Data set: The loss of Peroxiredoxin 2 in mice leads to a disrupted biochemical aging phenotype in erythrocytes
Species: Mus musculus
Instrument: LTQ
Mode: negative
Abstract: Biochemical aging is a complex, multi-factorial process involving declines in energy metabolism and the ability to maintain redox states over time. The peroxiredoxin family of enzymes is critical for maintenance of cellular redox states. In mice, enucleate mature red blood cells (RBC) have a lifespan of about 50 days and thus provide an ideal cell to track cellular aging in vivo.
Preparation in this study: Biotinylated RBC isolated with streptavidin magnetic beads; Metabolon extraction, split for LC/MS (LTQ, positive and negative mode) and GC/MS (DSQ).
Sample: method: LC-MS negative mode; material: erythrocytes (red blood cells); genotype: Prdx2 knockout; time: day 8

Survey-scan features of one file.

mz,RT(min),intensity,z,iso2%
584.8,0.61,1.6e3,-,-
236.2,0.61,1.5e3,-,-
725.7,0.61,1.5e3,-,-
203.8,0.61,1.3e3,-,-
252.5,0.61,8.9e3,-,-
334.0,0.61,8.1e3,-,-
229.1,0.61,7.6e3,-,-
701.4,0.61,7.3e3,-,-
357.0,0.61,7.1e3,-,-
454.7,0.61,4.8e3,-,-
327.0,0.61,4.8e3,-,-
431.9,0.61,4.7e3,-,-
701.7,0.61,4.6e3,-,-
190.2,0.61,3.3e3,-,-
464.1,0.61,3.3e3,-,-
549.8,0.61,3.3e3,1,-
288.0,0.61,2.6e3,-,-
781.9,0.61,2.2e3,-,-
799.7,0.61,1.9e3,-,-
631.8,0.61,1.8e3,1,-
646.7,0.61,1.5e3,-,-
680.2,0.61,1.5e3,-,-
443.1,0.61,1.4e3,-,-
573.9,0.61,1.3e3,-,-
839.8,0.62,5.1e3,1,-
355.1,0.62,3.8e3,-,-
539.8,0.62,3.2e3,-,-
637.6,0.62,3.0e3,-,-
306.9,0.62,2.7e3,-,-
548.8,0.62,2.4e3,-,-
314.2,0.62,2.0e3,-,-
310.8,0.62,1.7e3,-,-
700.7,0.62,1.6e3,-,-
904.7,0.63,1.3e4,-,-
662.5,0.63,1.1e4,-,-
741.8,0.63,4.2e3,1,-
758.2,0.63,3.4e3,-,-
370.2,0.63,2.6e3,-,-
420.9,0.63,1.6e3,-,-
881.9,0.63,1.5e3,-,-
